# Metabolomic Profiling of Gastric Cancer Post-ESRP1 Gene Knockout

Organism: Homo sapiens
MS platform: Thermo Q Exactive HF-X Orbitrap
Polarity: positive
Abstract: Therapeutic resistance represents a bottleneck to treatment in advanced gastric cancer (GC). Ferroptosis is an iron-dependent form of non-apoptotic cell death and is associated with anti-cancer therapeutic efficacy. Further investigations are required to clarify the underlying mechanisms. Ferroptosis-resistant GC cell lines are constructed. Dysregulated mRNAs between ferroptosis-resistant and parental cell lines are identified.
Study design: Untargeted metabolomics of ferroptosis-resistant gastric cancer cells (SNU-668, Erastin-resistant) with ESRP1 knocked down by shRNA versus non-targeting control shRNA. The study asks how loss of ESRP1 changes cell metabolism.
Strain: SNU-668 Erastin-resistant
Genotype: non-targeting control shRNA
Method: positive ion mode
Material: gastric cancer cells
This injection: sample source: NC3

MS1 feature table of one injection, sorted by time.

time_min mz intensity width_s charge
0.02 84.0811 1.7e8 1 1
0.02 80.0499 2.6e7 1 -
0.03 80.0499 2.7e7 3 1
0.04 84.0811 1.7e8 2 -
0.06 84.0811 1.8e8 4 1
0.07 80.0499 2.7e7 4 1
0.07 82.0655 1.6e7 6 -
0.14 82.5375 2.1e7 6 -
0.14 121.1223 3.5e7 3 -
0.14 128.0192 2.0e7 9 -
0.16 80.0499 2.7e7 3 -
0.16 82.0655 1.6e7 4 -
0.17 84.0812 1.6e8 4 1
0.18 121.1223 3.2e7 4 -
0.18 82.0656 1.5e7 2 -
0.22 128.0192 2.1e7 4 -
0.23 84.0812 1.5e8 8 1
0.23 121.1223 3.8e7 9 -
0.25 82.0656 1.5e7 8 -
0.26 80.0499 2.6e7 3 -
0.30 80.0499 2.4e7 4 -
0.35 80.0499 2.3e7 2 -
0.36 128.0192 3.3e7 9 1
0.38 82.5375 4.9e7 3 1
0.38 80.0500 2.2e7 3 -
0.39 128.0192 1.0e8 2 1
0.39 170.0660 9.6e7 3 1
0.39 151.0351 6.7e7 3 1
0.39 110.0089 4.5e7 3 1
0.39 147.0501 4.0e7 3 1
0.39 105.0035 3.2e7 3 1
0.39 189.0969 2.8e7 3 1
0.39 94.0454 2.2e7 1 -
0.39 86.9931 2.0e7 2 1
0.39 100.0246 2.0e7 2 1
0.40 94.0454 1.6e7 4 -
0.41 147.1126 8.0e7 2 1
0.41 130.0862 3.1e7 2 1
0.42 90.9770 4.0e7 2 -
0.42 146.1651 4.3e7 2 1
0.42 226.9512 2.7e7 2 1
0.42 242.9251 2.1e7 2 -
0.43 164.9299 3.2e7 3 -
0.44 180.9038 3.6e7 3 -
0.45 112.8959 4.4e7 2 -
0.45 96.9221 2.9e7 2 -
0.45 228.0369 2.1e7 2 1
0.45 196.8777 2.0e7 3 -
0.45 188.1755 1.4e8 2 1
0.45 296.0654 4.1e7 3 1
0.45 171.1490 1.7e7 2 1
0.45 80.9483 1.6e7 3 -
0.46 206.0550 1.8e8 3 1
0.46 222.0289 1.0e8 3 1
0.47 104.1072 6.1e8 3 1
0.47 90.0553 7.2e7 3 -
0.47 280.0914 4.4e7 4 1
0.47 105.1106 3.6e7 2 1
0.47 84.0812 3.4e7 2 -
0.47 156.0766 3.4e7 7 1
0.48 184.0731 1.8e8 9 1
0.48 148.0602 8.1e7 2 1
0.48 258.1096 4.3e7 3 1
0.48 120.0656 4.2e7 2 1
0.48 147.0762 2.5e7 3 1
0.48 130.0498 2.5e7 2 1
0.48 170.0422 1.5e7 2 1
0.48 176.1028 1.1e8 2 1
0.48 214.0585 7.9e7 3 1
0.48 198.0847 6.4e7 3 1
0.48 159.0762 5.9e7 2 1
0.48 399.1435 1.6e7 2 1
0.48 122.0271 1.5e7 2 -
0.49 162.1123 1.4e8 2 1
0.50 132.0767 9.6e7 2 1
0.51 116.0707 4.3e8 2 1
0.51 203.1500 1.2e8 2 1
0.51 287.2435 4.7e7 2 1
0.51 138.0524 3.4e7 2 1
0.51 70.0656 3.0e7 2 1
0.51 146.1174 2.5e7 3 1
0.52 204.1228 1.1e8 2 1
0.53 72.0813 2.8e7 3 -
0.54 104.1072 3.2e8 3 1
0.54 307.0431 2.6e7 5 1
0.55 175.0014 6.2e7 7 -
0.55 158.9218 1.5e7 11 -
0.56 90.0553 4.4e7 4 -
0.57 132.0767 3.2e7 5 -
0.57 121.1223 1.7e7 2 -
0.57 106.0501 1.6e7 6 -
0.58 182.0809 5.6e7 4 1
0.58 159.0275 4.9e7 6 1
0.58 133.0607 1.7e7 5 1
0.59 118.0863 2.7e8 5 1
0.59 137.0456 2.2e8 4 1
0.59 72.0813 7.3e7 5 1
0.59 308.0902 2.6e7 4 1
0.59 98.9844 1.7e7 8 -
0.59 150.0581 1.5e8 4 -
0.59 84.0812 1.1e8 4 1
0.69 72.0812 4.4e7 6 -
0.69 121.1223 3.0e7 8 -
0.73 84.0813 8.0e7 2 -
0.74 121.1223 2.9e7 4 -
0.74 150.0581 2.0e8 5 -
0.74 348.0694 1.8e7 3 1
0.75 84.0811 9.5e7 2 -
0.75 204.1227 5.7e7 3 1
0.75 364.0643 1.6e7 4 1
0.76 133.0317 5.1e7 5 1
0.77 308.0903 7.5e7 5 1
0.81 84.0812 1.1e8 5 -
0.81 80.0499 1.8e7 5 -
0.84 123.0553 1.5e8 7 1
0.84 86.0968 5.5e7 9 -
0.85 121.1224 2.1e7 4 -
0.88 137.0456 5.5e8 9 1
0.88 159.0275 6.3e7 10 1
0.88 138.0490 3.1e7 9 1
0.88 295.0656 1.6e7 8 1
0.89 175.0014 5.8e7 17 1
0.90 132.1018 2.6e8 8 -
0.91 121.1225 1.6e7 4 -
0.92 84.0812 1.2e8 7 1
0.93 136.0756 1.9e7 5 1
0.94 80.0499 1.9e7 9 1
0.99 84.0812 1.1e8 9 -
0.99 153.0405 2.4e7 7 1
0.99 80.0500 1.8e7 4 -
1.02 80.0499 1.7e7 1 -
1.05 121.1225 1.5e7 3 -
1.06 123.0441 1.9e7 8 1
1.06 80.0499 1.8e7 4 -
1.06 182.0809 1.8e8 8 1
1.06 136.0756 4.4e7 7 1
1.06 165.0544 3.6e7 7 1
1.07 86.0968 2.2e8 4 1
1.09 132.1018 7.7e8 8 1
1.09 80.0499 1.8e7 4 -
1.12 84.0811 1.1e8 5 -
1.12 86.0968 2.2e8 5 -
1.12 121.1223 2.0e7 7 -
1.12 80.0500 1.7e7 4 -
1.16 80.0499 1.8e7 3 -
1.20 86.0968 1.7e8 4 -
1.20 84.0811 1.0e8 2 1
1.20 133.1053 4.3e7 3 -
1.26 121.1223 2.0e7 5 -
1.27 80.0499 1.9e7 7 -
1.29 84.0812 1.0e8 5 -
1.32 121.1223 2.1e7 2 -
1.33 137.0456 1.7e8 2 1
1.34 269.0874 3.5e7 3 1
1.34 307.0432 3.8e7 7 1
1.34 291.0693 2.7e7 4 1
1.38 84.0812 1.0e8 4 -
1.38 121.1224 3.1e7 5 -
1.40 80.0499 1.9e7 7 -
1.43 121.1224 3.5e7 4 -
1.44 80.0499 2.0e7 4 -
1.45 120.0809 2.6e7 6 -
1.49 84.0812 1.0e8 2 -
1.51 84.0812 1.1e8 2 -
1.51 121.1224 3.3e7 8 -
1.53 125.1122 3.7e7 6 -
1.56 80.0499 2.0e7 18 1
1.59 125.1121 1.4e8 3 -
1.62 84.0812 1.0e8 8 -
1.63 120.0808 3.1e8 3 1
1.63 107.0795 1.7e7 7 -
1.64 171.1174 4.5e8 8 1
1.64 125.1121 2.2e8 5 1
1.64 124.1059 2.9e7 8 1
1.65 84.0813 1.1e8 3 -
1.69 125.1122 1.6e8 5 -
1.69 103.0545 5.6e7 10 1
1.69 95.0495 1.6e7 6 1
1.70 120.0808 4.4e8 5 1
1.70 166.0861 7.8e8 10 1
1.73 128.0192 1.6e7 11 -
1.77 121.0842 2.3e7 3 -
1.77 84.0812 1.1e8 5 -
1.85 125.1122 2.1e7 5 -
1.85 128.0192 1.9e7 9 -
1.86 80.0499 2.0e7 9 -
1.87 84.0812 9.6e7 2 -
1.90 137.0457 3.5e7 31 -
1.92 84.0812 1.0e8 4 -
1.95 128.0192 2.0e7 4 -
1.97 121.1224 2.8e7 9 -
2.09 128.0193 2.1e7 9 -
2.10 80.0499 2.1e7 9 1
2.11 121.1224 2.4e7 8 -
2.12 128.0192 2.3e7 6 -
2.13 84.0813 1.2e8 2 1
2.14 84.0812 1.2e8 6 1
2.17 82.5375 2.0e7 6 -
2.20 137.0457 4.2e7 15 -
2.24 82.5375 2.6e7 2 -
2.27 80.0499 2.2e7 15 -
2.27 121.1224 1.7e7 8 -
2.28 82.5375 2.8e7 2 -
2.29 128.0193 2.1e7 5 -
2.32 84.0812 1.3e8 2 -
2.34 128.0193 2.0e7 3 -
2.35 84.0812 1.4e8 5 -
2.35 151.0351 1.9e7 20 -
2.36 94.0454 1.7e7 8 1
2.36 82.5375 3.5e7 8 -
2.39 128.0192 1.7e7 3 -
2.40 82.5375 3.3e7 6 -
2.41 232.1539 5.0e7 6 1
2.44 220.1176 2.0e7 4 1
2.45 128.0193 1.8e7 2 -
2.49 84.0812 1.5e8 3 -
2.49 247.1284 2.7e7 4 1
2.50 80.0499 2.3e7 8 -
2.50 121.1224 2.1e7 9 -
2.50 128.0193 2.0e7 3 1
2.50 94.0455 1.7e7 3 -
2.53 137.0457 2.6e7 3 -
2.53 128.0193 2.1e7 2 -
2.54 121.1224 2.2e7 3 -
2.54 84.0812 1.6e8 5 -
2.57 121.1224 2.5e7 3 -
2.58 137.0457 2.4e7 9 -
2.58 128.0193 2.2e7 4 -
2.59 82.5375 3.7e7 10 -
2.59 80.0499 2.6e7 6 -
2.59 94.0454 1.9e7 4 -
2.62 82.0656 1.6e7 6 -
2.64 94.0454 1.8e7 3 -
2.65 128.0193 2.2e7 3 -
2.65 82.5376 3.5e7 4 -
2.69 80.0499 2.6e7 7 -
2.69 82.0655 1.8e7 9 -
2.69 188.0703 3.0e8 3 1
2.69 205.0969 2.4e8 3 1
2.69 146.0599 2.4e7 3 1
2.69 128.0192 2.3e7 3 -
2.69 144.0806 1.7e7 3 1
2.70 154.0412 7.5e7 2 -
2.71 121.1223 2.8e7 8 -
2.73 298.0961 2.4e7 3 1
2.75 200.0470 3.1e9 4 1
2.75 154.0416 1.3e9 3 1
2.75 118.0652 1.4e8 4 1
2.75 119.0730 6.9e7 4 1
2.75 91.0545 3.5e7 4 1
2.75 141.0100 2.6e7 4 1
2.75 117.0574 2.2e7 5 1
2.80 151.0351 3.6e7 28 -
2.81 84.0812 2.1e8 2 -
2.83 94.0454 2.1e7 6 -
2.83 121.1224 3.0e7 6 -
2.84 82.5375 4.2e7 5 -
2.86 84.0812 2.0e8 5 -
2.86 156.0387 5.5e7 2 -
2.86 227.1750 3.9e7 13 1
2.86 82.5376 4.4e7 1 -
2.86 94.0455 2.4e7 4 -
2.86 82.0656 1.9e7 5 -
2.91 128.0192 2.6e7 2 -
2.93 80.0499 3.0e7 8 1
2.93 84.0812 2.0e8 2 1
2.93 121.1224 3.2e7 6 1
2.93 82.0656 1.8e7 4 -
2.95 128.0192 2.5e7 2 -
2.96 151.0351 4.0e7 8 -
2.96 110.0089 1.6e7 9 -
2.97 94.0454 2.9e7 6 -
3.00 80.0499 2.8e7 10 -
3.00 82.0656 1.8e7 7 -
3.01 82.5375 4.8e7 8 -
3.02 114.0915 1.8e8 18 1
3.05 110.0089 1.5e7 6 -
3.06 128.0193 2.7e7 8 -
3.07 94.0454 3.2e7 8 -
3.07 121.1224 2.9e7 7 -
3.08 82.0656 1.7e7 7 -
3.11 128.0193 2.7e7 2 -
3.11 110.0089 1.6e7 2 -
3.15 94.0455 3.5e7 2 1
3.17 94.0454 3.6e7 2 -
3.18 84.0812 2.1e8 7 1
3.18 121.1224 2.8e7 9 -
3.19 151.0351 4.7e7 17 -
3.19 110.0089 1.6e7 4 -
3.22 82.5375 5.2e7 8 -
3.22 110.0089 1.6e7 2 -
3.23 80.0499 2.8e7 6 -
3.25 128.0193 2.8e7 4 -
3.26 82.0656 1.7e7 3 -
3.26 84.0812 2.1e8 4 -
3.27 94.0454 3.6e7 2 -
3.29 110.0089 1.6e7 7 -
3.32 82.5375 5.4e7 7 -
3.33 84.0812 2.1e8 5 1
3.33 82.0656 1.8e7 6 -
3.34 275.1417 3.6e7 4 1
3.36 121.1224 2.7e7 6 -
3.37 110.0089 1.7e7 4 -
3.38 128.0192 2.8e7 8 -
3.40 121.1224 2.7e7 3 -
3.40 82.5375 5.7e7 2 -
3.40 94.0454 4.3e7 8 1
3.41 151.0351 5.2e7 9 -
3.41 82.0656 1.8e7 4 -
3.43 82.5376 5.6e7 3 -
3.46 128.0193 2.9e7 7 -
3.47 84.0812 2.1e8 8 -
3.47 121.1224 2.6e7 3 -
3.47 110.0089 1.8e7 8 -
3.47 151.0351 5.5e7 5 -
3.48 73.5323 1.5e7 13 -
3.50 121.1224 2.9e7 3 -
3.52 84.0812 2.1e8 2 -
3.53 82.5375 6.3e7 10 -
3.53 94.0454 4.9e7 8 -
3.53 80.0499 2.9e7 19 -
3.53 82.0656 1.8e7 11 -
3.53 362.2404 1.6e7 6 1
3.54 84.0812 2.3e8 3 -
3.54 340.2587 1.4e8 7 1
3.55 151.0351 5.7e7 3 -
3.55 128.0192 3.0e7 7 -
3.56 121.1224 3.1e7 7 -
3.56 110.0089 1.8e7 3 -
3.58 94.0454 5.1e7 2 -
3.61 151.0351 6.1e7 5 -
3.61 94.0454 5.1e7 3 -
3.62 335.1051 1.5e7 3 1
3.63 80.0499 3.0e7 4 -
3.63 73.5323 1.6e7 3 -
3.65 84.0812 2.3e8 8 1
3.65 82.5375 6.8e7 6 -
3.66 121.1224 2.7e7 6 -
3.67 151.0351 6.2e7 5 -
3.69 84.0812 2.3e8 2 -
3.69 73.5323 1.7e7 4 -
3.72 128.0192 3.0e7 6 -
3.73 82.5375 6.8e7 5 -
3.74 73.5323 1.8e7 2 -
3.76 128.0192 3.0e7 3 -
3.76 777.8837 1.5e7 6 2
3.80 82.5375 6.3e7 1 -
3.80 110.0089 2.0e7 13 -
3.80 102.1280 1.5e7 11 -
3.80 84.0812 2.3e8 3 1
3.80 94.0454 5.8e7 10 -
3.81 82.0656 1.8e7 11 -
3.83 121.1224 3.0e7 8 -
3.84 110.0089 2.1e7 4 -
3.85 82.5375 7.2e7 3 -
3.86 80.0499 3.1e7 13 -
3.86 82.0656 1.9e7 3 -
3.86 73.5323 1.8e7 2 -
3.87 151.0351 6.6e7 4 -
3.87 128.0192 3.2e7 6 -
3.90 82.0656 1.8e7 3 -
3.91 121.1224 2.9e7 3 -
3.92 128.0192 3.1e7 6 -
3.97 84.0812 2.4e8 9 1
3.97 73.5323 1.9e7 7 -
3.97 94.0454 6.4e7 12 -
3.97 121.1224 2.7e7 7 -
3.97 110.0089 2.1e7 6 -
4.01 80.0499 3.0e7 10 -
4.03 128.0192 3.1e7 3 -
4.03 110.0089 2.1e7 4 -
4.03 82.0656 1.9e7 7 -
4.04 84.0812 2.5e8 8 -
4.08 73.5323 2.0e7 6 -
4.09 128.0192 3.1e7 2 -
4.09 121.1223 3.0e7 4 -
4.09 82.0656 1.9e7 4 -
4.10 453.3423 9.0e7 4 1
4.10 82.5375 7.7e7 7 -
4.10 94.0454 7.1e7 7 -
4.10 80.0499 3.0e7 16 -
4.11 151.0351 7.7e7 15 -
4.11 110.0089 2.1e7 3 -
4.12 121.1223 2.7e7 3 -
4.14 82.0656 1.8e7 3 -
4.15 110.0088 2.1e7 2 -
4.15 128.0192 3.2e7 6 -
4.16 151.0351 7.9e7 5 -
4.16 94.0454 7.4e7 5 -
4.16 121.1223 2.9e7 2 -
4.17 73.5323 2.1e7 7 -
4.19 110.0089 2.2e7 3 -
4.19 73.5323 2.0e7 2 -
4.20 84.0812 2.4e8 7 1
4.21 121.1223 2.5e7 2 -
4.22 128.0192 3.2e7 3 -
4.22 73.5323 2.1e7 3 -
4.23 121.1223 2.9e7 10 -
4.26 82.0656 1.9e7 13 -
4.26 84.0812 2.4e8 2 1
